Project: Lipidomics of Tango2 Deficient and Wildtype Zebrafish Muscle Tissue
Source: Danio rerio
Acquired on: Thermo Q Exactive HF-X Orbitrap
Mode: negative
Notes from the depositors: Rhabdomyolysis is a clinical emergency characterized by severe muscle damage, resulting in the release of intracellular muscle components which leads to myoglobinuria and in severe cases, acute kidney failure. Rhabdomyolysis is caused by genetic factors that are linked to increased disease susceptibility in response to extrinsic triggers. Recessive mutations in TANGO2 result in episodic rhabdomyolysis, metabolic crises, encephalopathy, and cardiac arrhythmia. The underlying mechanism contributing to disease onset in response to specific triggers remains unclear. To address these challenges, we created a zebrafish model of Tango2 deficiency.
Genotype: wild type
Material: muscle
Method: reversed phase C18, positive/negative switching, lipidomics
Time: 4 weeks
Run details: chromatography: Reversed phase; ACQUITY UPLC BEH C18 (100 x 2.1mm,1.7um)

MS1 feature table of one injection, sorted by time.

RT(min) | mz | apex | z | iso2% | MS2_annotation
11.14 | 730.5422 | 3.6e7 | 1 | - | PE 35:1, C40H78NO8P [M-H]-
11.14 | 932.6411 | 5.1e6 | 1 | - |
11.16 | 792.5570 | 1.5e8 | 1 | - | PE 40:5, C45H80NO8P [M-H]-
11.16 | 790.6006 | 4.4e7 | 1 | - |
11.16 | 730.5790 | 2.2e7 | 1 | 11 |
11.16 | 764.5858 | 1.2e7 | 1 | 13 |
11.16 | 816.6148 | 7.5e6 | 1 | - |
11.16 | 704.5622 | 6.9e6 | 1 | 12 |
11.16 | 840.6155 | 6.4e6 | 1 | - |
11.16 | 904.6214 | 5.8e6 | 1 | - |
11.16 | 1538.1556 | 4.1e6 | 1 | 67 |
11.16 | 756.5973 | 4.0e6 | 1 | - |
11.18 | 906.6262 | 8.8e6 | 1 | 24 |
11.20 | 768.5574 | 7.1e7 | 1 | - |
11.20 | 844.6102 | 1.3e7 | 1 | 26 |
11.20 | 784.5890 | 6.5e6 | 1 | 12 |
11.20 | 836.5456 | 6.4e6 | 1 | 20 |
11.22 | 878.6039 | 9.7e6 | 1 | - |
11.22 | 788.6268 | 4.6e6 | - | - |
11.24 | 780.5570 | 1.1e7 | 1 | - |
11.24 | 633.6210 | 8.1e6 | 1 | 13 |
11.24 | 756.5575 | 7.3e6 | 1 | - | PE 37:2, C42H80NO8P [M-H]-
11.24 | 789.5674 | 4.9e6 | - | - |
11.26 | 750.5467 | 8.9e7 | 1 | 13 | C43H78NO7P [M-H]-
11.26 | 888.6266 | 2.8e7 | 1 | 18 |
11.28 | 764.5602 | 5.1e6 | 1 | - | C44H80NO7P [M-H]-
11.28 | 1295.8244 | 4.5e6 | 1 | 39 |
11.31 | 700.5309 | 4.5e7 | 1 | 11 | C39H76NO7P [M-H]-
11.31 | 798.5681 | 1.2e7 | 1 | 11 |
11.31 | 663.6319 | 3.9e6 | 1 | - |
11.31 | 900.6376 | 3.3e6 | 1 | 18 |
11.33 | 862.6104 | 1.3e7 | 1 | 20 |
11.33 | 844.5855 | 3.7e6 | 1 | 21 | PE 44:7, C49H84NO8P [M-H]-
11.35 | 788.5635 | 9.1e6 | - | - |
11.35 | 712.5313 | 6.3e6 | 1 | - |
11.37 | 858.6257 | 3.4e7 | 1 | 15 | C46H88NO8P [M+HCOO]-
11.37 | 818.5713 | 1.9e7 | 1 | 17 |
11.37 | 798.6046 | 1.5e7 | 1 | 13 |
11.39 | 806.5943 | 1.1e8 | 1 | 14 |
11.39 | 746.5729 | 5.6e7 | 1 | 11 |
11.39 | 782.5731 | 1.1e7 | 1 | - |
11.39 | 804.6172 | 5.1e6 | 1 | - |
11.39 | 1568.1889 | 3.7e6 | 1 | 69 |
11.41 | 832.6101 | 4.7e8 | 1 | 16 |
11.41 | 772.5885 | 2.1e8 | 1 | 13 | C43H84NO8P [M-H]-
11.41 | 1594.2036 | 1.7e7 | 1 | 53 |
11.41 | 849.6001 | 4.7e6 | 1 | 14 |
11.41 | 900.5963 | 4.5e6 | 1 | - |
11.41 | 1646.2351 | 3.5e6 | 1 | 72 |
11.43 | 1620.2190 | 3.4e7 | 1 | 55 |
11.43 | 726.5467 | 2.3e7 | 1 | 12 | C41H78NO7P [M-H]-
11.43 | 769.6253 | 1.4e7 | - | - |
11.43 | 822.5806 | 8.7e6 | 1 | 40 |
11.43 | 802.6436 | 8.6e6 | - | - |
11.43 | 1514.1560 | 3.3e6 | 1 | 44 |
11.45 | 829.6470 | 1.4e7 | 1 | 14 | SM 40:2;O2, C45H89N2O6P [M+HCOO]-
11.45 | 802.5784 | 5.0e6 | - | - |
11.47 | 884.6418 | 9.1e6 | 1 | 12 |
11.47 | 1036.7045 | 7.4e6 | 1 | 23 |
11.47 | 838.5984 | 5.9e6 | 1 | - |
11.47 | 1600.1943 | 5.7e6 | 1 | 49 |
11.47 | 757.6248 | 3.1e6 | - | - |
11.49 | 812.5839 | 1.1e8 | 1 | 15 |
11.49 | 803.6305 | 4.5e7 | 1 | 13 |
11.49 | 743.6096 | 4.4e7 | 1 | 12 |
11.49 | 795.6410 | 1.8e7 | 1 | 17 |
11.52 | 776.5625 | 4.0e7 | 1 | - |
11.52 | 855.6626 | 2.2e7 | 1 | 15 | SM 42:3;O2, C47H91N2O6P [M+HCOO]-
11.52 | 714.5466 | 1.6e7 | - | - | C40H78NO7P [M-H]-
11.52 | 770.6207 | 1.6e7 | 1 | - |
11.52 | 610.5432 | 1.3e7 | 1 | 10 |
11.52 | 564.5376 | 1.3e7 | 1 | 8 |
11.52 | 892.6201 | 4.1e6 | 1 | - |
11.52 | 816.6235 | 4.1e6 | - | - |
11.52 | 600.5144 | 3.2e6 | 1 | 34 |
11.58 | 1062.7206 | 1.2e8 | 1 | 25 |
11.58 | 1002.6990 | 3.3e7 | 1 | 23 |
11.58 | 770.5733 | 2.4e7 | 1 | - |
11.58 | 794.5730 | 1.1e7 | 1 | 35 | PE 40:4, C45H82NO8P [M-H]-
11.58 | 1052.6914 | 4.0e6 | 1 | 53 |
11.60 | 718.5413 | 1.0e7 | 1 | 13 | PE 34:0, C39H78NO8P [M-H]-
11.60 | 1762.2769 | 8.2e6 | 1 | 66 |
11.60 | 821.6147 | 5.3e6 | - | - |
11.60 | 760.5880 | 5.0e6 | 1 | 17 | C42H84NO8P [M-H]-
11.62 | 744.5573 | 2.6e8 | 1 | 12 |
11.62 | 1490.1198 | 8.6e6 | 1 | 38 |
11.62 | 812.5449 | 7.4e6 | 1 | 12 |
11.62 | 876.6245 | 5.8e6 | 1 | - |
11.64 | 867.6624 | 1.7e7 | 1 | 19 |
11.64 | 807.6414 | 1.3e7 | 1 | 15 |
11.64 | 715.5499 | 7.4e6 | - | - |
11.64 | 844.6661 | 4.1e6 | - | - |
11.64 | 910.6577 | 4.0e6 | 1 | 19 |
11.71 | 817.6487 | 2.9e7 | 1 | 15 |
11.71 | 757.6254 | 2.9e7 | 1 | 13 |
11.71 | 781.6256 | 1.2e7 | 1 | - |
11.71 | 802.5787 | 1.1e7 | 1 | - | C47H82NO7P [M-H]-
11.71 | 609.5593 | 9.5e6 | 1 | 10 |
11.71 | 943.6508 | 3.7e6 | 1 | - |
11.71 | 1117.7766 | 3.5e6 | 1 | 26 |
11.73 | 778.5786 | 1.8e7 | 1 | - |
11.73 | 841.6468 | 1.3e7 | 1 | - | C47H90N2O8P-
11.73 | 846.6270 | 1.3e7 | 1 | 18 | PC 37:1, C45H88NO8P [M+HCOO]-
11.73 | 820.6116 | 1.1e7 | - | - |
11.73 | 784.6356 | 1.0e7 | 1 | 12 |
11.73 | 875.6890 | 4.0e6 | 1 | - |
11.73 | 815.6678 | 3.3e6 | - | - |
11.75 | 786.6047 | 6.1e6 | 1 | 13 |
11.75 | 745.6242 | 4.5e6 | 1 | 12 |
11.75 | 805.6474 | 4.2e6 | 1 | - | SM 38:0;O2, C43H89N2O6P [M+HCOO]-
11.75 | 932.6542 | 3.6e6 | 1 | - |
11.77 | 843.6623 | 8.6e6 | - | - |
11.77 | 783.6407 | 8.0e6 | - | - |
11.77 | 960.6734 | 4.2e6 | 1 | 30 |
11.82 | 906.6374 | 1.7e7 | 1 | 20 |
11.82 | 842.6780 | 8.6e6 | - | - |
11.84 | 796.5895 | 6.6e7 | 1 | 13 |
11.84 | 916.6588 | 1.6e7 | 1 | 22 |
11.84 | 467.4483 | 4.2e6 | 1 | - |
11.84 | 780.5916 | 3.6e6 | 1 | - |
11.86 | 818.6287 | 2.8e7 | 1 | 12 |
11.86 | 758.6118 | 1.3e7 | 1 | 14 |
11.88 | 816.6600 | 2.6e7 | - | - |
11.88 | 852.6375 | 8.2e6 | 1 | 43 |
11.88 | 862.6659 | 4.2e6 | 1 | - |
11.91 | 890.6429 | 4.1e7 | 1 | 18 |
11.93 | 675.6685 | 1.2e7 | 1 | 17 |
11.93 | 758.5736 | 7.3e6 | 1 | - | PE 37:1, C42H82NO8P [M-H]-
11.93 | 608.5648 | 3.5e6 | - | - |
11.95 | 705.6793 | 8.3e6 | 1 | 13 |
11.95 | 650.5754 | 4.2e6 | 1 | - |
11.97 | 728.5628 | 9.2e7 | 1 | 11 |
11.97 | 702.5471 | 1.2e7 | 1 | - | C39H78NO7P [M-H]-
11.97 | 796.5515 | 3.1e6 | 1 | - |
11.99 | 886.6575 | 2.1e7 | 1 | 18 | PC 40:2, C48H92NO8P [M+HCOO]-
11.99 | 826.6365 | 9.1e6 | 1 | 13 |
12.02 | 856.6963 | 7.6e6 | - | - |
12.02 | 970.7244 | 5.6e6 | 1 | - |
12.02 | 754.5791 | 4.0e6 | 1 | 22 |
12.04 | 860.6424 | 3.4e7 | 1 | 17 |
12.04 | 834.6265 | 1.6e7 | 1 | 16 |
12.04 | 800.6209 | 1.5e7 | 1 | 13 |
12.04 | 774.6048 | 6.9e6 | 1 | 17 | C43H86NO8P [M-H]-
12.04 | 855.6629 | 4.8e6 | - | - | SM 42:3;O2, C47H91N2O6P [M+HCOO]-
12.04 | 795.6410 | 4.5e6 | 1 | - |
12.06 | 1064.7365 | 2.3e7 | 1 | 27 |
12.06 | 866.6531 | 7.2e6 | 1 | 58 |
12.06 | 1004.7151 | 6.3e6 | 1 | - |
12.08 | 857.6788 | 1.2e8 | 1 | 16 | SM 42:2;O2, C47H93N2O6P [M+HCOO]-
12.08 | 797.6572 | 1.1e8 | 1 | - |
12.08 | 830.6762 | 4.4e7 | - | - |
12.08 | 824.6660 | 1.5e7 | 1 | 14 |
12.08 | 912.6736 | 1.3e7 | 1 | 16 |
12.08 | 876.6806 | 8.0e6 | 1 | 14 |
12.08 | 852.6530 | 5.1e6 | 1 | 16 |
12.08 | 944.7085 | 4.8e6 | 1 | 15 |
12.08 | 874.6695 | 4.5e6 | 1 | - |
12.08 | 925.6660 | 4.2e6 | 1 | - |
12.08 | 1670.3582 | 3.7e6 | 1 | 66 |
12.08 | 870.6694 | 3.6e6 | 1 | - |
12.08 | 893.6692 | 3.4e6 | 1 | - |
12.10 | 847.6499 | 4.7e6 | - | - |
12.10 | 780.5947 | 3.9e6 | 1 | - | C45H84NO7P [M-H]-
12.13 | 1090.7514 | 6.7e6 | 1 | 25 | C65H105NO10P-
12.13 | 664.5909 | 5.0e6 | 1 | - |
12.13 | 618.5852 | 4.7e6 | 1 | - |
12.13 | 883.6917 | 3.2e6 | 1 | 15 |
12.15 | 831.6629 | 8.9e7 | 1 | 15 |
12.15 | 799.6592 | 1.6e7 | 1 | - |
12.15 | 652.5909 | 8.5e6 | 1 | 25 |
12.15 | 606.5855 | 6.9e6 | 1 | 10 | C39H76NO3-
12.15 | 716.5623 | 6.6e6 | 1 | - | C40H80NO7P [M-H]-
12.15 | 938.6888 | 3.9e6 | 1 | 21 |
12.17 | 771.6412 | 8.4e7 | 1 | 13 |
12.17 | 592.5693 | 2.1e7 | 1 | 8 |
12.17 | 798.6059 | 7.3e6 | 1 | - |
12.17 | 690.6073 | 6.6e6 | 1 | 11 |
12.17 | 644.6008 | 5.3e6 | 1 | 13 |
12.17 | 904.6574 | 4.2e6 | 1 | 16 |
12.17 | 821.6333 | 4.1e6 | 1 | 34 |
12.19 | 638.5750 | 2.5e7 | 1 | 9 |
12.19 | 628.5460 | 4.8e6 | 1 | 26 |
12.21 | 772.5898 | 1.7e7 | 1 | - |
12.23 | 808.6700 | 1.6e7 | 1 | 19 |
12.23 | 854.6761 | 1.2e7 | 1 | - |
12.23 | 844.6510 | 8.4e6 | 1 | 41 |
12.25 | 742.5782 | 3.6e6 | - | - |
12.28 | 811.6728 | 7.1e6 | - | - |
12.28 | 960.6845 | 3.8e6 | 1 | - |
12.28 | 872.6985 | 3.7e6 | 1 | - |
12.28 | 900.6733 | 3.6e6 | 1 | - | PC 41:2, C49H94NO8P [M+HCOO]-
12.30 | 782.6544 | 1.6e7 | 1 | 14 |
12.30 | 828.6599 | 1.1e7 | 1 | - |
12.30 | 818.6310 | 8.1e6 | 1 | 44 |
12.30 | 702.6068 | 4.2e6 | 1 | 15 |
12.30 | 656.6010 | 3.1e6 | 1 | 12 |
12.32 | 859.6948 | 7.5e6 | 1 | 14 | SM 42:1;O2, C47H95N2O6P [M+HCOO]-
12.32 | 799.6726 | 7.3e6 | - | - |
12.34 | 934.6690 | 6.9e6 | 1 | - |
12.34 | 809.6563 | 5.8e6 | 1 | - |
